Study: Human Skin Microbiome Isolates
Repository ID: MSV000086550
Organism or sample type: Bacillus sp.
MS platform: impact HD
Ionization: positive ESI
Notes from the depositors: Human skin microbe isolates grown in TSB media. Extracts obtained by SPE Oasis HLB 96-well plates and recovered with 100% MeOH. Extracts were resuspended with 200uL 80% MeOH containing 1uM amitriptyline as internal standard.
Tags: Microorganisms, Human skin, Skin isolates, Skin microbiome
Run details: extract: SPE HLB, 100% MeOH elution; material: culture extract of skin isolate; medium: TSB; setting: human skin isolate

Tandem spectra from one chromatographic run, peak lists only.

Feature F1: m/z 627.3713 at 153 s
70.0318,21
86.0654,11
127.0614,14
129.0768,15
147.0530,19
155.0591,19
169.1124,32
171.0559,16
183.1291,32
197.1097,60
198.1118,9
199.0892,14
211.1266,40
215.1217,13
217.1012,100
218.1040,12
240.1182,10
244.1140,99
245.1167,12
292.1901,16
294.1699,25
310.2016,21
312.1811,67
313.1827,14
314.1591,10
318.1552,51
319.1585,9
369.1853,9
383.2569,12
391.1897,9
393.2415,16
411.2534,78
412.2572,23
528.2996,16
624.0344,14
627.3705,56

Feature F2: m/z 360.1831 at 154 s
70.0317,51
71.0354,4
84.0501,5
86.0289,3
86.0656,7
98.0304,6
103.0260,3
110.0438,3
115.0611,2
116.0434,49
117.0476,3
120.0542,68
121.0575,6
126.0294,3
127.0610,4
129.0772,8
130.0405,2
141.0796,2
143.0574,2
143.0927,3
148.0528,4
155.0591,3
166.0679,3
169.0546,6
217.1161,100
218.1190,11
245.1115,8
247.0968,2
249.1085,4
263.1247,62
264.1288,11
360.1816,4

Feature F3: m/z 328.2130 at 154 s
70.0316,35
72.0486,8
84.0498,6
86.0659,12
98.0286,2
110.0428,8
115.0603,3
116.0432,3
120.0541,16
121.0241,2
127.0604,3
128.0448,2
129.0771,12
130.0599,2
136.0515,4
139.0635,3
143.0578,4
143.0936,4
149.0468,3
156.0554,2
158.0703,3
162.0541,3
164.0711,100
165.0734,12
167.0679,3
169.0779,2
169.1121,31
171.0549,3
182.0300,2
183.0405,3
183.1288,3
197.1096,3
208.0094,3
215.1212,8
229.1383,49
253.1452,2

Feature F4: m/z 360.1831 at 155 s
70.0318,72
71.0358,4
84.0501,3
86.0655,6
98.0306,4
103.0257,4
110.0432,3
115.0589,3
116.0437,53
117.0467,3
120.0543,86
121.0578,9
126.0285,3
127.0616,3
129.0771,5
148.0515,3
155.0583,2
166.0655,2
169.0546,6
217.1163,100
218.1201,12
245.1125,9
247.0958,3
263.1251,54
264.1292,9
360.1812,4

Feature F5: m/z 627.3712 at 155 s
70.0316,25
86.0655,17
115.0596,11
120.0547,11
127.0612,16
129.0766,14
143.0577,11
147.0531,11
155.0589,25
169.1125,36
171.0554,28
171.0915,13
183.1295,39
189.0682,12
197.1098,57
198.1125,10
199.0895,16
211.1265,42
215.1216,10
217.1012,100
218.1050,12
244.1140,61
292.1894,15
294.1693,24
310.2017,23
312.1812,61
313.1845,14
314.1600,14
318.1554,44
383.2570,13
393.2417,17
411.2540,75
412.2560,22
528.2999,12
624.0320,16
627.3702,47

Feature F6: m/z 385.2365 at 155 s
70.0318,25
84.0495,3
86.0656,9
116.0435,8
120.0546,7
127.0610,100
128.0642,7
129.0765,4
143.0941,4
155.0589,93
156.0617,7
169.1136,5
171.0563,2
171.0921,2
183.1288,5
215.1218,58
216.1247,8
240.1550,4
255.1196,2
268.1526,4
272.1467,13

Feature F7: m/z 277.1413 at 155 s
70.0326,3
72.0103,2
84.0494,4
86.0658,4
91.0243,15
103.0259,3
107.0211,66
108.0257,3
114.0642,6
119.0226,20
120.0541,12
121.0385,9
126.0662,4
129.0772,2
135.0431,3
136.0511,100
137.0544,7
146.0352,2
148.0529,6
161.0581,3
171.0915,14
204.1204,14
232.1154,4
249.1450,2

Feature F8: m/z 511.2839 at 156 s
70.0317,34
86.0292,12
86.0655,13
115.0596,10
120.0545,20
127.0612,74
129.0771,23
139.0630,7
141.0787,7
143.0581,14
143.0943,9
155.0590,100
156.0605,10
167.0610,9
169.0755,9
171.0555,28
171.1278,7
183.1290,24
189.0672,12
198.1065,7
208.0906,17
211.1261,7
212.0857,8
213.1051,12
226.1017,20
226.1391,9
229.1385,87
230.1418,13
238.1029,7
244.1499,9
255.1317,8
283.1266,24
286.1634,23
301.1748,10
414.2280,15
511.2835,17

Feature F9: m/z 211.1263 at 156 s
70.0319,32
86.0655,26
98.0312,17
110.0327,3
111.9998,4
113.0438,2
114.0640,15
126.0527,3
127.0610,4
137.0474,5
138.1034,47
139.1076,2
153.0432,15
154.0511,100
155.0556,7
155.1318,16
166.1014,4
183.1294,25
185.0516,2
194.0984,6
211.1262,38

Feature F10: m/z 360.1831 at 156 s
70.0317,51
71.0348,3
84.0488,2
86.0655,3
98.0309,2
110.0436,2
115.0599,2
116.0439,47
117.0471,4
120.0544,72
121.0574,7
127.0620,2
129.0769,5
147.0316,2
148.0522,4
155.0593,3
169.0550,5
211.1252,2
217.1160,100
218.1192,13
230.1208,3
245.1117,9
263.1249,38
264.1270,4
360.1813,3

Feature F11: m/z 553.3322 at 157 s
70.0320,6
86.0656,2
127.0610,4
130.0245,4
147.0530,21
155.0593,4
169.1124,4
171.0553,5
183.1293,15
197.1096,3
211.1265,25
212.1294,4
215.1219,11
227.0865,6
244.1141,100
245.1170,15
272.1474,3
292.1896,2
310.2020,4
343.1878,3
385.2007,8
440.2448,2
553.3324,10

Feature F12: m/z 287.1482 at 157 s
70.0318,44
71.0359,2
84.0491,3
86.0655,5
110.0438,5
112.0594,29
113.0438,9
115.0599,3
116.0436,53
117.0467,3
120.0547,15
127.0611,22
129.0776,5
130.0613,4
140.0571,6
141.0888,3
147.0888,4
152.0605,4
154.0752,5
155.0592,23
156.0535,5
157.0860,9
169.0873,43
170.0903,4
180.0555,2
183.1295,3
186.1153,48
187.1180,4
197.0843,20
214.1126,100
215.1148,7
217.1172,8
244.1497,6
245.1539,4
274.1402,2
283.1758,2

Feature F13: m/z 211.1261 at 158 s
70.0318,30
86.0659,25
98.0308,28
111.9992,3
113.0441,2
114.0642,12
126.0532,4
127.0611,4
137.0460,4
138.1036,51
139.1064,3
153.0425,16
154.0510,100
155.0565,7
155.1320,17
166.1008,3
183.1292,30
194.0978,5
211.1264,38

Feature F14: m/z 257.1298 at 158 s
70.0316,14
83.0292,4
86.0656,19
93.0157,5
95.0302,2
103.0257,3
110.0437,100
111.0464,6
120.0545,28
121.0579,2
138.0418,4
162.0802,2
166.0394,15
166.0638,3
178.1136,10
188.1231,4
190.1145,3
217.0914,5
217.1164,3
223.1394,4
234.1084,6
235.1035,22
236.1055,2
251.1365,7

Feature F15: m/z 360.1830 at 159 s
70.0318,54
71.0354,5
84.0496,3
86.0296,3
86.0662,5
110.0432,4
112.0597,3
115.0588,2
116.0437,47
117.0471,2
120.0544,84
121.0578,8
127.0612,3
129.0767,3
132.0767,2
136.0536,2
143.0579,2
143.0945,2
147.0311,3
148.0522,5
155.0590,4
169.0549,13
170.0556,2
171.0565,2
183.1301,3
211.1272,4
217.1162,100
218.1203,12
245.1137,8
263.1249,22
264.1271,3

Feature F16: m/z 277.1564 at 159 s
70.0317,85
72.0463,5
84.0138,29
86.0655,80
98.0305,15
107.0217,6
110.0424,6
115.0597,9
120.0544,79
121.0589,6
126.0294,10
127.0622,5
130.0246,48
136.0496,9
143.0567,4
143.0950,6
147.0531,31
151.1003,7
155.0590,5
166.0641,18
169.1129,46
171.0551,7
181.1158,6
183.1292,93
184.1318,6
186.0746,5
194.0984,5
195.0712,4
197.1106,16
211.1263,100
212.1300,9
227.0862,23
228.0920,5
231.0973,5
244.1141,36
264.1927,12

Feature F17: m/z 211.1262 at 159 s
70.0319,47
72.0116,4
86.0655,25
98.0308,30
110.0326,3
111.9992,5
113.0435,3
114.0642,19
126.0536,5
127.0606,6
137.0465,4
138.1037,57
139.1054,4
153.0429,14
154.0510,100
155.0563,7
155.1317,21
166.1007,8
183.1288,34
184.1328,2
194.0992,7
209.1118,2
211.1261,54

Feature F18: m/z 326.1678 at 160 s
70.0319,7
84.0497,7
103.0257,10
116.0437,16
120.0544,100
121.0579,8
129.0770,46
130.0799,3
136.0514,16
226.1385,22
227.1419,3
247.1289,3
274.1421,4
279.1212,11
292.1532,3
320.1501,8

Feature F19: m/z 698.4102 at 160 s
70.0317,7
127.0612,5
129.0769,5
143.0947,7
155.0589,7
171.0562,6
171.0915,10
183.1296,40
184.1319,5
189.0674,6
199.0898,10
211.1270,50
212.1292,7
215.1215,9
217.1014,65
218.1043,8
226.1018,5
268.1520,24
269.1549,4
294.1691,21
295.1723,4
300.1432,7
312.1810,100
313.1834,18
318.1554,43
319.1580,7
365.2096,7
381.2412,6
383.2216,15
454.2973,5
464.2814,4
482.2927,23
483.2959,7
510.2882,8
528.3000,47
529.3033,16

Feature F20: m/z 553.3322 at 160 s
70.0317,44
86.0295,25
86.0656,32
112.0597,10
115.0594,18
120.0546,32
127.0611,66
129.0768,34
143.0581,26
143.0944,48
147.0527,20
155.0590,75
169.1122,83
170.1162,11
171.0553,61
171.0914,15
183.1293,36
187.0881,26
188.0870,11
189.0674,57
197.1098,44
211.1260,36
212.1272,13
215.1211,39
226.1018,17
226.1375,11
242.0982,11
242.1351,10
244.1142,100
245.1136,15
254.1355,88
255.1373,16
272.1466,9
339.2295,53
367.2245,28
385.2011,17

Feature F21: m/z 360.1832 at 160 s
70.0319,45
84.0496,6
86.0656,4
103.0262,3
110.0428,4
116.0435,50
117.0480,3
120.0545,74
121.0573,8
127.0620,3
129.0768,5
144.0564,2
148.0523,4
155.0583,3
169.0546,9
183.1300,3
211.1253,2
217.1164,100
218.1193,14
219.1242,2
229.1380,3
245.1124,7
263.1250,17
264.1260,2

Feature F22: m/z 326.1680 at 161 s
70.0317,8
84.0497,8
103.0257,11
116.0439,17
120.0544,100
121.0578,8
129.0771,48
130.0807,3
136.0512,16
226.1385,23
227.1407,2
247.1289,3
274.1421,4
279.1208,11
292.1543,4
320.1504,8

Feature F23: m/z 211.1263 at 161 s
70.0318,97
71.0350,3
72.0114,21
86.0660,15
96.0517,3
98.0310,30
110.0319,5
111.9996,5
113.0436,2
114.0641,65
115.0688,4
126.0535,5
127.0608,10
137.0466,5
138.1033,87
139.1067,4
151.0407,2
152.0468,3
153.0425,16
154.0509,96
155.0547,5
155.1322,13
166.1009,21
167.0392,8
183.1292,43
184.1323,3
185.0509,5
193.1144,2
194.0988,13
211.1265,100

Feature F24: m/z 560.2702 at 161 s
70.0318,9
120.0546,16
129.0767,2
141.0783,27
142.0810,2
155.0591,3
169.0759,39
170.0792,4
171.0557,4
217.1162,8
245.0984,100
246.1016,14
247.1010,2
298.1433,4
316.1545,8
317.1574,2
392.1740,8
393.1767,2
489.2297,2
560.2684,8

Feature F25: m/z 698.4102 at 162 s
70.0315,31
86.0294,24
86.0657,19
115.0598,20
120.0541,27
127.0611,47
129.0768,27
143.0579,20
143.0938,21
155.0588,64
171.0553,60
171.0913,22
172.0887,14
183.1294,59
187.0887,18
189.0681,50
199.0893,18
211.1263,72
212.1265,15
215.1216,20
217.1012,82
226.1022,37
244.1147,22
268.1154,18
268.1516,27
286.1285,17
294.1681,30
312.1796,100
313.1818,26
318.1556,49
383.2207,22
414.2266,20
482.2917,22
486.2529,18
528.2997,64
529.3007,15

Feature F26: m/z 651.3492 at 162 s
70.0317,31
86.0291,24
86.0658,16
115.0599,19
116.0442,13
120.0547,34
127.0612,29
129.0771,79
143.0575,24
143.0947,21
155.0590,47
171.0558,57
171.0915,17
183.1297,15
189.0675,35
211.1252,14
217.1149,42
226.1022,21
226.1389,100
227.1411,14
228.1182,21
244.1137,18
245.1133,29
279.1209,23
292.1540,21
314.1591,14
355.2031,15
373.2155,52
374.2192,14
389.2112,27
407.2215,12
508.2875,16
518.2720,12
536.2853,83
537.2872,29
651.3517,39

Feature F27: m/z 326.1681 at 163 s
70.0319,7
84.0496,7
103.0258,10
116.0438,16
120.0545,100
121.0579,7
129.0770,46
130.0802,3
136.0513,16
226.1387,21
227.1409,3
247.1292,3
274.1417,4
279.1208,11
292.1537,4
320.1503,8

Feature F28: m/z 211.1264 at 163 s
70.0319,64
71.0360,2
72.0114,15
86.0660,7
96.0512,2
98.0308,36
99.0337,2
110.0329,6
111.9989,2
114.0644,46
125.0444,3
126.0540,2
127.0614,9
137.0474,2
138.1034,84
139.1077,5
153.0428,8
154.0511,54
155.0549,3
155.1320,10
166.1016,11
167.0386,3
167.1332,5
183.1293,34
184.1334,2
185.0511,2
194.0992,9
209.1102,4
211.1264,100

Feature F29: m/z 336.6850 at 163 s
70.0319,36
72.0478,7
112.0597,10
115.0597,9
116.0439,100
117.0468,5
120.0545,13
127.0614,20
152.0592,5
155.0593,19
157.0822,7
167.0713,6
169.0874,13
172.0872,5
174.1070,11
185.0838,18
194.1100,6
197.0853,14
197.1098,11
214.1124,7
217.1163,16
239.1350,98
240.1378,12
242.1095,40
256.1625,32
265.1516,11
274.1420,7
279.1325,7
283.1753,32
284.1789,5
285.1909,31
286.1945,4
296.1597,16
313.1877,51
314.1901,7
328.1982,4

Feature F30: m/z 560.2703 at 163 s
70.0318,16
86.0293,6
86.0656,9
115.0594,10
120.0546,23
127.0608,7
129.0767,8
132.0772,4
141.0782,29
143.0572,6
143.0943,4
155.0593,11
169.0761,40
170.0791,5
171.0550,17
172.0874,5
183.1293,4
185.1455,11
189.0679,5
201.1058,4
211.1273,5
213.1423,5
217.1164,10
219.1174,5
239.1355,4
244.1135,6
245.0988,100
246.1019,16
285.1433,7
298.1425,4
316.1540,7
392.1745,10
529.3232,9
530.3214,4
557.3168,4
560.2698,7

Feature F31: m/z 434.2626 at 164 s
70.0318,17
84.0495,8
86.0659,7
116.0438,21
120.0544,100
121.0578,14
129.0771,41
130.0242,5
136.0514,9
141.0780,7
147.0533,16
169.0759,9
171.0555,5
211.1265,11
216.1173,6
217.1167,6
226.1388,32
227.1422,6
244.1135,37
245.1142,10
247.0973,10
253.1328,9
279.1216,20
280.1239,7
292.1534,5
302.1389,4
315.1909,6
320.1499,9
326.1674,25
326.6702,20
327.1708,5
369.2428,5
389.2108,30
390.2139,11
407.2221,7
428.2775,5

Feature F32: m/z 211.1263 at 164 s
70.0318,80
71.0341,2
72.0115,17
82.0342,2
86.0657,13
96.0514,3
98.0309,61
99.0349,2
110.0323,8
114.0645,57
122.0583,2
125.0457,4
126.0528,3
127.0611,12
137.0464,3
138.1035,93
139.1063,5
153.0438,10
154.0512,69
155.0549,4
155.1322,16
165.1172,3
166.1013,8
167.0396,4
167.1324,7
183.1289,37
184.1323,2
185.0508,3
194.0988,9
195.0726,3
209.1102,5
211.1266,100

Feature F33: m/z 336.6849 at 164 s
70.0319,37
72.0477,7
112.0596,8
115.0597,8
116.0438,100
120.0543,14
127.0611,19
152.0590,5
155.0591,18
157.0830,7
167.0714,8
169.0872,13
172.0876,4
174.1070,10
185.0842,19
194.1095,6
197.0847,12
197.1094,11
208.1087,4
214.1130,7
217.1166,16
239.1350,95
240.1380,12
242.1094,39
256.1628,32
257.1660,5
265.1517,11
274.1421,7
279.1321,6
283.1750,34
284.1771,5
285.1913,31
286.1932,4
296.1598,17
313.1878,47
314.1910,6

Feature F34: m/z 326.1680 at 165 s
70.0319,7
84.0497,6
93.0403,2
103.0258,11
116.0438,17
120.0545,100
121.0576,9
129.0771,48
130.0806,4
136.0511,15
226.1385,20
227.1417,2
247.1298,3
274.1419,5
279.1206,9
292.1534,4
320.1507,8

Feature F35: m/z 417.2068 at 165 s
70.0318,13
116.0438,13
120.0544,21
121.0578,2
127.0612,100
128.0643,9
155.0590,97
156.0622,10
211.1265,19
217.1165,6
245.1137,2
263.1252,5
274.1420,5
302.1394,6

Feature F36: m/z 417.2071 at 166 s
70.0319,16
116.0437,13
120.0546,20
121.0577,2
127.0612,100
128.0641,9
155.0589,91
156.0620,9
211.1267,13
217.1169,5
263.1252,4
274.1413,5
302.1395,6

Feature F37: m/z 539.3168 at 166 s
70.0320,11
86.0657,4
120.0543,3
127.0611,60
128.0641,4
129.0773,3
155.0590,100
156.0622,9
169.1126,3
171.0552,3
183.1294,11
211.1261,4
212.0851,5
215.1219,64
216.1250,9
222.1443,2
226.1389,3
240.1553,9
250.1400,12
251.1420,2
254.1350,3
255.1200,3
263.1255,3
268.1520,9
272.1470,37
273.1504,7
297.1805,5
325.1769,13
326.1795,3
427.2497,2
482.2934,3
521.3070,3
539.3161,18

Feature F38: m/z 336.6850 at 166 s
70.0319,45
72.0476,6
86.0656,9
112.0594,9
115.0596,8
116.0436,100
117.0462,6
120.0546,20
127.0611,26
130.0246,11
155.0596,25
157.0831,8
167.0719,8
169.0868,17
174.1080,11
175.0657,10
183.1286,10
185.0840,17
197.0851,15
197.1088,12
211.1281,7
214.1134,6
217.1165,14
221.0749,6
239.1350,94
240.1372,14
242.1095,45
256.1627,34
265.1520,11
274.1419,8
283.1756,31
284.1781,6
285.1912,31
296.1595,18
313.1878,48
314.1899,5

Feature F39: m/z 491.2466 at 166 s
70.0318,19
72.0478,5
102.0262,6
120.0543,8
129.0768,2
166.0646,8
171.0546,2
181.0770,7
183.1296,3
201.1049,19
202.1081,2
209.0743,4
211.1268,3
217.1157,4
229.1022,6
244.1134,3
263.1254,100
264.1284,22
265.1319,2
279.1214,6

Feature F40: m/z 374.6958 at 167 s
70.0318,51
84.0494,18
86.0658,12
110.0435,8
115.0596,10
116.0436,48
120.0544,76
121.0573,6
127.0610,12
129.0769,100
130.0612,7
130.0795,7
136.0514,43
143.0933,9
147.0890,13
155.0590,31
167.0608,11
183.1284,17
185.0735,7
217.1165,69
218.1199,14
226.1386,98
227.1425,11
244.1499,48
245.1126,18
247.1301,8
252.1203,7
263.1278,8
274.1422,8
279.1218,26
304.6815,7
320.1502,13
337.2128,16
361.2133,7
365.2098,7
371.1992,7
